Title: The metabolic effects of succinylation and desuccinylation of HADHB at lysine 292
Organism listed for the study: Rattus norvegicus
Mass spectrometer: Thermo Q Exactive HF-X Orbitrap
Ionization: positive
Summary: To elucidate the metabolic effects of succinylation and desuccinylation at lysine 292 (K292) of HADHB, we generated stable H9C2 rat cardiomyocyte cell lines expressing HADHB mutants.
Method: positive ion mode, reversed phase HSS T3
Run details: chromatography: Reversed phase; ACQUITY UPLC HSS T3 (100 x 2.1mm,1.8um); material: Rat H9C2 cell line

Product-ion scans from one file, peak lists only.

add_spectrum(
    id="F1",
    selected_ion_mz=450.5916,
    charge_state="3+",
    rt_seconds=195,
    productMz=[104.053,110.071,112.112,129.102,141.101,200.933,213.085,223.156,226.155,251.150],
    h=[38,90,35,100,18,22,20,19,21,26]
)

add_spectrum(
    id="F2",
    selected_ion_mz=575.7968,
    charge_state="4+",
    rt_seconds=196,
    productMz=[185.091,187.108,213.088,215.103,226.156,251.150,427.177,497.270,610.358,852.441],
    h=[41,41,100,21,29,22,46,35,22,24]
)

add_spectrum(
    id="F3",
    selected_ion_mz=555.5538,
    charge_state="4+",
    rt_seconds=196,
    productMz=[155.081,185.093,187.107,213.088,226.155,270.109,426.202,497.268,725.383,728.436],
    h=[24,35,26,100,25,21,30,27,42,23]
)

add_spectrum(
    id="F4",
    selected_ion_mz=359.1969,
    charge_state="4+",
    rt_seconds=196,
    productMz=[104.053,110.072,120.081,127.086,129.102,144.101,155.081,155.118,161.128,226.156],
    h=[42,21,33,41,100,47,21,17,37,14]
)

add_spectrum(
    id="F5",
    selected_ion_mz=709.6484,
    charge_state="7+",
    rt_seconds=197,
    productMz=[344.126,415.163,424.217,442.226,544.202,585.249,716.284,830.918,831.407,916.364],
    h=[100,54,80,60,99,87,51,96,69,49]
)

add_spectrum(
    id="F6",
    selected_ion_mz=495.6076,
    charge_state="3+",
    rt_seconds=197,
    productMz=[110.071,120.080,129.102,157.133,209.090,226.118,386.180,570.293,699.345,828.383],
    h=[18,39,100,37,15,35,14,30,15,16]
)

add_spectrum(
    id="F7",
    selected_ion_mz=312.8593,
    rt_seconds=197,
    productMz=[130.050,130.087,143.118,152.070,184.060,187.107,199.183,204.135,226.156,229.927],
    h=[33,38,71,36,31,36,45,68,33,100]
)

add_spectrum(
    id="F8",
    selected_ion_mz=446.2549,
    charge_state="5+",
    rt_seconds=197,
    productMz=[183.149,187.072,199.107,211.145,227.104,324.226,524.323,524.658,557.345,557.669],
    h=[100,27,54,67,65,24,27,28,42,40]
)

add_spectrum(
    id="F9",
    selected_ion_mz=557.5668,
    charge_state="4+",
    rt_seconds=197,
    productMz=[169.132,183.149,187.071,199.107,209.092,211.145,227.101,284.124,302.134,324.227],
    h=[26,100,34,69,22,71,80,33,26,29]
)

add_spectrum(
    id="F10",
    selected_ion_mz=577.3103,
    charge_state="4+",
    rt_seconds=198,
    productMz=[185.091,187.108,213.085,226.156,285.011,312.153,355.071,426.194,584.302,812.413],
    h=[30,23,100,47,20,23,22,22,20,31]
)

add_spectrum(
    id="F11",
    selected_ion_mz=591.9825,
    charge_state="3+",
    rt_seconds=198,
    productMz=[129.102,136.062,137.064,155.081,213.088,318.897,378.895,451.998,531.956,549.974],
    h=[12,100,2,3,3,2,17,4,5,4]
)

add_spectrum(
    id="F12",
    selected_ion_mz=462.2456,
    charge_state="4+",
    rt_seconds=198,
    productMz=[129.102,130.050,147.077,159.092,183.148,239.151,251.150,557.273,557.780,558.277],
    h=[100,23,12,13,19,24,13,12,27,16]
)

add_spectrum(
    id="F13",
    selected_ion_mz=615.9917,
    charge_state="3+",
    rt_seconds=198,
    productMz=[127.087,129.102,136.076,155.081,159.092,185.091,187.107,213.085,226.156,557.782],
    h=[12,100,15,15,10,11,15,21,22,13]
)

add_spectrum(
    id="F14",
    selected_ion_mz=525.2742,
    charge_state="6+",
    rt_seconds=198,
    productMz=[226.156,229.098,378.896,393.921,584.105,584.303,584.515,584.712,725.635,900.464],
    h=[46,23,51,100,24,41,30,30,25,24]
)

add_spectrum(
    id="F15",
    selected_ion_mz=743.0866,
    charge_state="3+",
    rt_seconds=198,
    productMz=[181.096,183.149,187.071,199.107,209.091,211.145,226.118,227.104,302.134,324.227],
    h=[19,69,62,88,29,62,33,77,100,24]
)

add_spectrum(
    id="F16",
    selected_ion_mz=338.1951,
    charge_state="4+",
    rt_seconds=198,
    productMz=[97.102,110.071,120.080,127.051,129.102,132.103,145.060,224.104,226.156,251.148],
    h=[11,42,54,14,100,26,27,16,41,12]
)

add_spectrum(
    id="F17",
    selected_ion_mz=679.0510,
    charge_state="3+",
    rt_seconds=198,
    productMz=[154.097,155.081,169.097,169.134,171.114,172.107,182.092,197.128,199.107,226.155],
    h=[47,67,26,66,45,40,38,40,33,100]
)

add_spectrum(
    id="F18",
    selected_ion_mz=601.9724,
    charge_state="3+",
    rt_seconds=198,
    productMz=[127.086,129.102,155.081,159.092,185.093,187.107,213.088,226.155,228.132,427.186],
    h=[22,100,30,24,36,32,97,26,41,31]
)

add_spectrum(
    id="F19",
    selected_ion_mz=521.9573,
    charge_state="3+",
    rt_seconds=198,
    productMz=[110.072,120.081,129.102,136.076,141.103,187.107,213.088,223.156,226.155,251.150],
    h=[76,31,100,14,21,13,27,15,35,19]
)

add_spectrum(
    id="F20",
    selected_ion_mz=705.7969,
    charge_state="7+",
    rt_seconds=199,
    productMz=[351.167,530.185,569.255,719.402,886.360,887.948,888.460,888.943,978.495,1105.557],
    h=[45,49,64,40,78,100,47,47,42,42]
)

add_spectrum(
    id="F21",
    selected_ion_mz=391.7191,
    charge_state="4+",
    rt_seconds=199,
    productMz=[110.071,129.102,141.102,149.022,185.091,187.108,213.085,223.156,226.156,251.150],
    h=[100,66,19,30,20,31,31,21,19,32]
)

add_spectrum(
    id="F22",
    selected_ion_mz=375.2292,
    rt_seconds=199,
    productMz=[129.102,130.085,143.119,147.113,155.081,199.180,204.135,226.156,243.086,357.069],
    h=[100,7,22,10,7,13,12,9,8,7]
)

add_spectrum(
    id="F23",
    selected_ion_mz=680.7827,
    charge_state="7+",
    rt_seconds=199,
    productMz=[355.215,380.198,413.832,424.226,473.814,582.895,650.093,682.330,1225.611,2380.995],
    h=[58,53,51,61,44,100,50,53,60,61]
)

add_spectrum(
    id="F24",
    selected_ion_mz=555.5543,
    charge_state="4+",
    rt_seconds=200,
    productMz=[155.081,185.093,187.107,200.139,213.088,226.155,312.153,426.202,497.270,725.385],
    h=[32,29,29,23,100,32,21,30,21,32]
)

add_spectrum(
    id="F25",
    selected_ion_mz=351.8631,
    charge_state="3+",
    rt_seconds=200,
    productMz=[84.081,86.097,87.056,104.053,110.071,143.082,191.085,213.085,223.156,251.150],
    h=[12,100,12,11,40,54,15,10,10,14]
)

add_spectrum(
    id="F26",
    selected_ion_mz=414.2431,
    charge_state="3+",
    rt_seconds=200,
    productMz=[86.097,102.055,129.102,141.065,144.103,159.077,161.128,227.104,274.211,441.199],
    h=[50,20,100,25,21,22,28,17,20,15]
)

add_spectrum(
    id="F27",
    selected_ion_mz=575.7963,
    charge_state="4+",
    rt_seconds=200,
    productMz=[160.042,176.070,185.091,187.107,213.085,217.064,226.156,241.032,416.091,427.186],
    h=[28,31,22,26,67,41,27,100,23,26]
)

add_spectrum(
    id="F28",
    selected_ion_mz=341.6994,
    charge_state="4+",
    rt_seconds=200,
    productMz=[104.053,110.072,129.102,183.149,213.089,223.155,226.155,229.153,251.149,301.139],
    h=[25,100,81,26,21,23,21,43,28,22]
)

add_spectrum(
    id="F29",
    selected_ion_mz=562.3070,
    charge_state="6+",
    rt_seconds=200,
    productMz=[240.135,286.140,301.044,413.209,433.251,441.200,481.955,710.394,728.434,865.490],
    h=[76,44,50,55,54,72,58,56,100,62]
)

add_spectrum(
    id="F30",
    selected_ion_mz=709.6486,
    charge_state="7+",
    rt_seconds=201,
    productMz=[344.126,355.164,415.163,544.205,585.260,656.366,769.633,773.891,831.407,916.364],
    h=[99,61,65,77,100,71,52,72,60,53]
)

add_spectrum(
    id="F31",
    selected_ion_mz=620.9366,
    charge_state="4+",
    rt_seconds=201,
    productMz=[183.149,185.091,195.113,213.085,226.119,240.135,330.845,407.851,446.885,560.907],
    h=[35,45,34,100,98,78,52,50,34,96]
)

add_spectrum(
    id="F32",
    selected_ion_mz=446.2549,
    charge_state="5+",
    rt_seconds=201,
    productMz=[183.149,199.107,211.145,227.101,360.028,524.323,524.646,557.345,557.670,566.670],
    h=[100,41,53,62,24,29,24,38,29,22]
)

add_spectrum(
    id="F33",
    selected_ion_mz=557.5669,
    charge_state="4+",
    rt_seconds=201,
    productMz=[169.134,183.149,187.071,197.127,199.107,211.145,227.103,284.124,302.135,324.227],
    h=[27,100,29,26,79,84,89,29,26,27]
)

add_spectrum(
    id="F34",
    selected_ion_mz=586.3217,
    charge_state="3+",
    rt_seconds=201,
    productMz=[129.102,136.076,173.128,183.149,187.107,198.089,201.122,213.088,226.156,229.154],
    h=[100,23,11,16,15,16,13,19,23,11]
)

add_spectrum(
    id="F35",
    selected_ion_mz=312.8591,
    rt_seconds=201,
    productMz=[130.087,136.062,143.118,166.087,187.107,199.180,204.135,225.097,229.927,301.027],
    h=[38,33,73,87,32,49,59,32,100,38]
)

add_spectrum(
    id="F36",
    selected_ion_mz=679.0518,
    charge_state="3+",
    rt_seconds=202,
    productMz=[141.101,154.097,155.081,169.134,171.114,172.107,182.091,197.128,199.107,226.156],
    h=[24,42,58,55,40,35,33,37,33,100]
)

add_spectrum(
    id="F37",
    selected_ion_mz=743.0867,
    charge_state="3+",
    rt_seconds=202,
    productMz=[169.134,183.149,187.072,199.107,209.092,211.144,226.156,227.104,302.134,324.227],
    h=[29,65,52,89,28,55,23,76,100,25]
)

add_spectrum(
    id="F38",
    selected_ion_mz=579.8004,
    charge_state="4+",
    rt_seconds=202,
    productMz=[185.093,187.107,201.124,213.088,215.102,226.155,330.845,407.851,427.177,497.264],
    h=[34,50,21,100,21,64,52,25,46,21]
)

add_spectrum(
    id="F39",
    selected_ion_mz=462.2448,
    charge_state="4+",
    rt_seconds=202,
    productMz=[129.102,130.050,136.062,159.092,183.149,239.151,301.033,359.024,541.313,557.782],
    h=[100,20,18,16,23,16,13,27,14,17]
)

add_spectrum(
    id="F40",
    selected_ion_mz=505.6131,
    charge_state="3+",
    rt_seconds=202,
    productMz=[110.071,120.080,129.102,147.113,169.134,183.149,187.107,197.128,201.122,213.085],
    h=[31,18,100,16,31,17,15,27,19,29]
)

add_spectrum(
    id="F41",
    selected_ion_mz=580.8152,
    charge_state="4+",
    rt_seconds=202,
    productMz=[185.093,187.107,201.125,213.088,215.103,226.155,312.153,426.203,584.302,812.414],
    h=[47,39,36,100,17,52,17,22,18,26]
)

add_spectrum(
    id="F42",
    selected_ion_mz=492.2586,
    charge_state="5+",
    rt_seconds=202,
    productMz=[185.093,187.107,201.125,213.088,215.103,226.155,345.147,427.178,853.482,952.539],
    h=[25,80,29,100,25,43,45,24,32,23]
)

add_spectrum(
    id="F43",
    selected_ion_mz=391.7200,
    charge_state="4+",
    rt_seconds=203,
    productMz=[110.071,120.082,129.102,130.087,147.113,149.024,155.081,226.156,448.257,449.258],
    h=[40,61,100,25,31,30,43,17,31,24]
)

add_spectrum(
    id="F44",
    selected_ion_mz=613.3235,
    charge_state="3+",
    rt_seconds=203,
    productMz=[129.102,136.063,136.076,141.101,185.090,187.108,201.122,213.085,229.116,344.146],
    h=[87,14,14,16,18,23,100,52,16,15]
)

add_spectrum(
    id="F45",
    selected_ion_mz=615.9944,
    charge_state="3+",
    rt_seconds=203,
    productMz=[127.086,129.102,155.081,173.128,185.093,187.107,201.122,213.088,226.155,427.176],
    h=[15,100,14,25,19,24,15,61,36,17]
)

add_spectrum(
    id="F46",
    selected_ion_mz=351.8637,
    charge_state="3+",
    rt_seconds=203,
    productMz=[84.081,86.097,87.056,104.053,110.072,129.102,143.082,191.085,223.155,251.150],
    h=[16,100,10,12,44,12,53,14,12,13]
)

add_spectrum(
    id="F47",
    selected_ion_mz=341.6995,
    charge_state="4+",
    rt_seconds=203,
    productMz=[104.053,110.072,129.102,144.103,183.148,213.088,223.155,241.160,251.150,301.139],
    h=[24,100,87,20,19,21,24,19,31,24]
)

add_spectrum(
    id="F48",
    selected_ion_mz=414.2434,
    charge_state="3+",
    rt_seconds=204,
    productMz=[86.097,102.055,104.053,120.080,129.102,141.066,144.101,155.081,161.128,344.978],
    h=[47,15,31,18,100,15,12,16,15,22]
)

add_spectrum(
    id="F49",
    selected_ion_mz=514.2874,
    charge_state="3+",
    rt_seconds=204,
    productMz=[110.071,129.102,141.102,147.114,169.097,185.091,187.107,201.122,213.085,226.156],
    h=[18,100,21,14,14,13,20,22,39,30]
)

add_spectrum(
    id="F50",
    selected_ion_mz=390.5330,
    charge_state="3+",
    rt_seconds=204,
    productMz=[84.082,104.053,120.081,129.102,130.087,147.113,155.081,294.182,351.203,448.258],
    h=[76,100,56,83,24,29,42,14,17,33]
)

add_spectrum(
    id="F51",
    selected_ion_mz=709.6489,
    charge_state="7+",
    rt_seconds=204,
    productMz=[344.126,355.164,415.163,544.205,585.259,830.918,831.407,832.386,907.466,916.364],
    h=[100,79,66,78,99,65,45,43,40,62]
)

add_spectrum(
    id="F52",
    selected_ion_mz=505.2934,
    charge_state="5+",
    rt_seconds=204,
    productMz=[183.149,197.128,199.107,211.145,213.088,227.104,296.198,299.064,301.061,602.343],
    h=[47,100,23,31,36,26,30,31,37,19]
)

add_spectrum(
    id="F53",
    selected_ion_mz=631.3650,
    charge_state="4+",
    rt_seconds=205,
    productMz=[183.149,187.107,197.128,199.107,211.144,213.088,226.155,227.104,296.198,302.134],
    h=[46,82,100,53,40,79,67,47,37,35]
)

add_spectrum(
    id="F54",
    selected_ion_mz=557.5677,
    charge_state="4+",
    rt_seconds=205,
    productMz=[169.135,183.149,185.093,197.128,199.107,211.144,213.088,226.156,227.104,284.124],
    h=[33,100,27,30,67,58,52,70,71,30]
)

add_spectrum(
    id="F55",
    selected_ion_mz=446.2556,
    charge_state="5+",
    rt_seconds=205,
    productMz=[162.023,179.049,183.149,199.107,211.145,227.104,359.030,360.028,524.326,557.343],
    h=[41,54,100,53,56,56,37,47,34,38]
)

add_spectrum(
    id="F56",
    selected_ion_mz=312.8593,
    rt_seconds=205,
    productMz=[130.106,143.118,166.085,181.083,199.180,204.135,229.925,247.938,266.160,301.027],
    h=[27,74,34,26,66,47,100,29,49,57]
)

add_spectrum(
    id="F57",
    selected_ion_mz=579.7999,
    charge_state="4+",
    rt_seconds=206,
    productMz=[185.092,187.107,213.087,215.102,226.155,312.157,330.848,407.848,427.183,497.269],
    h=[43,44,100,19,46,20,39,18,38,19]
)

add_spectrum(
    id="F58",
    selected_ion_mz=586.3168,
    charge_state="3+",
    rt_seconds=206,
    productMz=[129.102,130.087,136.076,155.081,183.149,187.108,201.122,213.085,226.156,448.259],
    h=[100,8,15,11,10,15,11,13,32,10]
)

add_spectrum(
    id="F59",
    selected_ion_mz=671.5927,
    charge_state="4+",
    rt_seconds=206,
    productMz=[197.128,199.107,212.103,213.088,226.119,226.156,227.103,270.108,284.123,615.350],
    h=[62,68,79,88,49,95,76,56,100,63]
)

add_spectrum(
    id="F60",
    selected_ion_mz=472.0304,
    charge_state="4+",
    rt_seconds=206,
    productMz=[136.076,175.118,183.149,292.204,292.703,328.192,328.696,484.267,498.258,550.337],
    h=[23,35,39,50,23,100,50,36,41,22]
)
